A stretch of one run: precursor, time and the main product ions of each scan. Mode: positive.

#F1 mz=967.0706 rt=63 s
{"mzs": [935.1066, 924.0330, 923.0113, 922.0121, 854.2584, 837.9280, 807.9675, 806.8761, 750.7839, 645.7230, 199.0301, 192.9398, 174.9366, 107.9659],
 "intensities": [0.158, 0.098, 0.274, 1.000, 0.146, 0.119, 0.170, 0.146, 0.089, 0.098, 0.125, 0.179, 0.155, 0.298]}

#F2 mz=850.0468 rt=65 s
{"mzs": [850.0575, 847.9581, 813.1400, 810.0160, 809.0222, 808.9921, 807.9943, 712.9958, 659.8988, 622.8824, 622.7334, 617.9897, 368.1589, 235.1326],
 "intensities": [0.136, 0.144, 0.102, 0.108, 0.139, 0.191, 1.000, 0.122, 0.136, 0.158, 0.100, 0.105, 0.108, 0.116]}

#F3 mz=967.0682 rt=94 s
{"mzs": [937.0602, 927.7078, 924.4964, 923.9836, 923.9413, 923.3062, 923.2155, 923.0193, 922.0152, 880.8224, 787.8306, 718.2717, 216.9237, 129.0535],
 "intensities": [0.060, 0.052, 0.079, 0.077, 0.040, 0.040, 0.040, 0.176, 1.000, 0.184, 0.084, 0.040, 0.114, 0.117]}

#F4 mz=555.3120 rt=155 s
{"mzs": [435.4922, 389.3940, 344.0628, 343.1609, 340.1536, 328.1870, 229.1367, 228.1345, 213.1593, 213.0906, 185.1604, 185.0916, 131.1116, 131.0823],
 "intensities": [0.151, 0.145, 0.184, 0.292, 0.140, 0.180, 0.243, 1.000, 0.180, 0.362, 0.138, 0.421, 0.173, 0.533]}

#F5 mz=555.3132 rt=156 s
{"mzs": [405.7742, 395.0104, 343.1585, 328.1877, 326.1294, 229.1423, 228.1348, 214.1655, 213.0846, 185.1663, 185.0909, 183.1502, 142.0499, 131.0796],
 "intensities": [0.156, 0.145, 0.200, 0.249, 0.143, 0.281, 1.000, 0.181, 0.469, 0.311, 0.612, 0.150, 0.161, 0.583]}

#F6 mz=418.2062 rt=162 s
{"mzs": [396.1744, 363.1815, 287.0006, 259.0926, 241.0780, 240.1336, 235.1420, 234.1437, 232.1001, 231.0976, 216.1420, 187.1450, 129.1021, 120.0792],
 "intensities": [0.283, 0.275, 0.172, 0.164, 0.167, 0.198, 0.161, 0.270, 0.225, 0.212, 0.190, 1.000, 0.238, 0.182]}

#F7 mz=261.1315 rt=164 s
{"mzs": [261.1282, 243.0568, 218.9395, 191.0043, 174.9683, 163.0455, 161.0365, 140.9599, 140.0658, 133.0062, 132.0165, 120.0858, 115.0900, 106.0739],
 "intensities": [1.000, 0.157, 0.163, 0.199, 0.163, 0.199, 0.199, 0.170, 0.167, 0.151, 0.157, 0.192, 0.160, 0.186]}

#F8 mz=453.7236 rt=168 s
{"mzs": [428.9429, 424.1235, 420.1962, 388.1396, 362.1013, 359.2515, 334.6740, 305.1798, 290.1074, 232.1365, 200.1126, 188.1480, 187.1453, 129.1102],
 "intensities": [0.183, 0.203, 0.290, 0.281, 0.186, 0.223, 0.220, 0.194, 0.177, 0.209, 0.200, 0.255, 1.000, 0.220]}

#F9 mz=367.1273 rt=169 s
{"mzs": [321.1169, 307.9040, 301.1008, 300.1795, 279.1188, 277.0964, 251.0788, 233.0697, 230.9433, 225.0654, 207.0539, 158.0625, 111.0565, 100.9893],
 "intensities": [0.258, 0.192, 0.195, 0.192, 0.201, 1.000, 0.252, 0.450, 0.185, 0.204, 0.292, 0.213, 0.204, 0.213]}

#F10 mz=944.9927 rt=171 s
{"mzs": [944.9968, 857.3262, 818.6602, 809.9427, 796.8109, 796.7547, 781.9655, 748.0433, 719.3126, 631.2852, 595.1647, 492.8605, 437.1427, 260.2732],
 "intensities": [1.000, 0.544, 0.316, 0.506, 0.570, 0.835, 0.430, 0.747, 0.747, 0.519, 0.418, 0.430, 0.633, 0.430]}

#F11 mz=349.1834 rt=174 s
{"mzs": [349.1834, 347.1720, 317.0544, 309.0088, 280.0675, 271.1374, 255.0982, 254.9711, 228.1905, 221.0886, 186.1018, 155.1191, 129.0989, 110.0793],
 "intensities": [1.000, 0.089, 0.073, 0.072, 0.071, 0.078, 0.069, 0.072, 0.098, 0.071, 0.071, 0.090, 0.082, 0.080]}

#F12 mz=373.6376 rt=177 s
{"mzs": [327.2058, 316.1011, 303.1104, 302.1104, 294.1348, 248.0996, 238.0847, 227.1108, 219.9860, 202.0655, 143.1149, 138.0708, 133.0881, 116.0695],
 "intensities": [0.194, 0.435, 0.306, 1.000, 0.199, 0.186, 0.288, 0.267, 0.191, 0.194, 0.330, 0.202, 0.291, 0.440]}

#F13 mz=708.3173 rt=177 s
{"mzs": [594.2504, 593.2495, 575.2436, 464.2160, 447.2129, 446.2016, 430.1987, 429.2003, 385.1712, 367.1574, 349.1871, 314.1337, 296.1243, 157.0983],
 "intensities": [0.247, 0.312, 0.430, 1.000, 0.291, 0.351, 0.323, 0.775, 0.288, 0.310, 0.301, 0.553, 0.556, 0.312]}

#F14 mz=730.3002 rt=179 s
{"mzs": [730.2972, 613.2648, 603.1396, 569.4401, 564.1335, 544.1627, 539.7751, 468.1752, 443.9182, 399.1629, 332.1993, 288.1617, 162.0710, 107.9659],
 "intensities": [1.000, 0.168, 0.186, 0.152, 0.189, 0.195, 0.186, 0.186, 0.198, 0.165, 0.162, 0.171, 0.171, 0.204]}

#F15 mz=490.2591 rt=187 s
{"mzs": [443.2181, 427.4398, 425.2054, 416.0169, 396.2259, 318.8923, 229.1398, 228.1357, 227.0939, 215.1016, 199.1097, 184.1520, 171.1134, 131.0826],
 "intensities": [0.250, 0.184, 0.227, 0.160, 0.169, 0.179, 0.222, 1.000, 0.246, 0.198, 0.353, 0.160, 0.358, 0.642]}

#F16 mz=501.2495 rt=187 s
{"mzs": [501.2558, 451.2281, 450.7243, 437.2511, 436.2113, 421.1963, 365.1373, 321.1174, 250.1195, 229.1262, 228.1379, 217.0774, 199.1071, 171.1129],
 "intensities": [0.386, 0.559, 0.487, 0.416, 0.391, 0.416, 0.335, 0.330, 0.655, 0.360, 0.528, 0.355, 0.710, 1.000]}

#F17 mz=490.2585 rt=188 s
{"mzs": [472.2189, 439.2637, 406.8779, 395.8499, 362.6850, 340.2031, 326.1766, 275.9197, 233.1748, 228.1363, 216.1041, 199.1101, 177.0860, 131.0812],
 "intensities": [0.234, 0.208, 0.221, 0.208, 0.227, 0.214, 0.260, 0.224, 0.237, 0.698, 0.221, 0.338, 0.221, 1.000]}

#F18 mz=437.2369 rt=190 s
{"mzs": [437.2365, 407.2874, 379.1190, 332.9579, 311.1361, 257.9253, 195.1523, 191.1115, 189.0454, 184.9253, 136.1065, 136.0810, 133.1026, 129.1034],
 "intensities": [1.000, 0.184, 0.181, 0.151, 0.184, 0.154, 0.192, 0.159, 0.159, 0.239, 0.190, 0.146, 0.214, 0.324]}

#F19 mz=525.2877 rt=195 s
{"mzs": [525.2858, 519.7628, 472.1796, 456.3994, 426.2391, 423.1426, 400.2291, 240.1889, 217.1203, 217.0880, 197.1311, 191.9625, 174.0848, 107.9659],
 "intensities": [1.000, 0.080, 0.074, 0.078, 0.068, 0.068, 0.064, 0.059, 0.061, 0.070, 0.062, 0.081, 0.066, 0.063]}

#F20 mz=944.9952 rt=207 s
{"mzs": [944.9861, 940.7079, 934.5651, 923.6761, 897.3022, 770.8474, 740.9030, 685.3234, 676.8523, 516.3113, 509.8649, 408.1753, 327.2339, 288.9120],
 "intensities": [0.737, 1.000, 0.988, 0.813, 0.450, 0.438, 0.625, 0.462, 0.512, 0.475, 0.675, 0.638, 0.512, 0.750]}

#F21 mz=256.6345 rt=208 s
{"mzs": [235.1172, 232.1409, 204.0817, 185.1146, 183.9008, 179.0882, 176.0809, 164.0780, 162.0278, 156.0679, 149.0748, 116.0735, 110.1000, 110.0718],
 "intensities": [0.357, 0.407, 0.660, 0.390, 0.307, 0.291, 0.411, 0.432, 0.270, 0.299, 0.274, 0.722, 0.278, 1.000]}

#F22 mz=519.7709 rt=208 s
{"mzs": [507.5016, 499.0208, 498.4999, 480.4935, 453.9916, 442.4828, 399.2221, 397.0698, 386.4503, 368.8772, 359.1704, 359.1419, 340.6896, 173.0925],
 "intensities": [0.330, 0.195, 0.181, 0.198, 0.175, 0.178, 0.203, 0.232, 0.175, 0.175, 0.301, 0.186, 0.315, 1.000]}

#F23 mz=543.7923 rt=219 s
{"mzs": [507.9985, 507.4947, 498.4955, 480.9893, 480.4829, 451.4940, 442.4834, 433.4930, 404.4853, 369.1375, 368.4533, 365.1791, 191.1197, 159.0942],
 "intensities": [0.446, 1.000, 0.868, 0.309, 0.677, 0.468, 0.504, 0.323, 0.318, 0.386, 0.314, 0.304, 0.314, 0.495]}

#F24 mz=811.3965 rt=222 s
{"mzs": [697.3354, 696.3284, 693.7423, 679.3087, 669.3489, 669.3105, 585.2564, 584.2554, 583.2494, 565.2778, 558.8093, 480.9818, 155.0793, 130.0617],
 "intensities": [0.465, 1.000, 0.149, 0.151, 0.208, 0.205, 0.159, 0.508, 0.532, 0.154, 0.168, 0.157, 0.176, 0.170]}

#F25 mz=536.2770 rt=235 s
{"mzs": [455.9956, 437.4966, 408.1793, 401.1175, 361.1741, 333.1538, 296.1245, 282.1995, 233.1533, 202.0637, 185.0358, 135.9904, 123.0811, 121.0647],
 "intensities": [0.111, 0.118, 0.127, 0.121, 0.113, 0.129, 0.130, 0.129, 0.114, 1.000, 0.157, 0.158, 0.194, 0.118]}

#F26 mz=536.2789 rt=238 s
{"mzs": [519.2563, 518.2715, 402.9330, 299.2079, 251.0266, 212.1375, 202.0623, 201.0511, 184.0781, 175.0524, 159.1001, 131.0668, 130.0798, 107.9638],
 "intensities": [0.189, 0.411, 0.209, 0.209, 0.179, 0.229, 1.000, 0.182, 0.268, 0.321, 0.195, 0.209, 0.179, 0.176]}

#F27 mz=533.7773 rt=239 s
{"mzs": [532.2440, 531.2707, 518.2681, 460.9346, 455.0443, 452.5049, 431.7504, 431.7199, 408.0106, 369.2332, 302.1880, 302.1523, 159.0912, 130.0663],
 "intensities": [0.264, 0.190, 0.283, 0.182, 0.196, 0.171, 0.201, 0.174, 0.174, 0.207, 0.179, 1.000, 0.293, 0.220]}

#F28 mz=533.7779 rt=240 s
{"mzs": [518.2712, 464.2966, 446.0001, 418.2360, 369.7110, 309.1797, 303.1539, 302.1507, 254.1595, 169.0201, 160.0932, 159.0913, 152.1169, 115.0899],
 "intensities": [0.183, 0.232, 0.216, 0.186, 0.161, 0.161, 0.186, 1.000, 0.175, 0.172, 0.167, 0.388, 0.161, 0.186]}

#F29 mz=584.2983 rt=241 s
{"mzs": [584.2933, 582.3007, 565.3486, 519.2047, 424.2198, 420.7428, 303.1519, 302.1488, 302.0788, 258.1548, 241.1253, 215.1073, 206.1083, 170.0644],
 "intensities": [0.213, 0.188, 0.185, 0.165, 0.159, 0.170, 0.298, 1.000, 0.180, 0.224, 0.224, 0.165, 0.180, 0.165]}

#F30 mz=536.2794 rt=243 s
{"mzs": [519.2661, 518.2695, 447.2701, 369.0186, 302.1497, 270.1252, 260.9445, 202.0642, 184.0741, 159.0907, 130.0843, 129.0581, 101.8792, 95.0589],
 "intensities": [0.261, 0.233, 0.187, 0.224, 0.612, 0.193, 0.201, 1.000, 0.218, 0.302, 0.221, 0.198, 0.184, 0.213]}

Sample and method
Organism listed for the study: Scleractinia
MS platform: maXis
Preparation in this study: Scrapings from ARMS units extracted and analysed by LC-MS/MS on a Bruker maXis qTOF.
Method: maXis qTOF LC-MS
Material: ARMS unit scrapings
Setting: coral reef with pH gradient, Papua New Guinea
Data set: Papua New Guinea pH gradient ARMS
Keywords: marine, coral, ARMS
Accession: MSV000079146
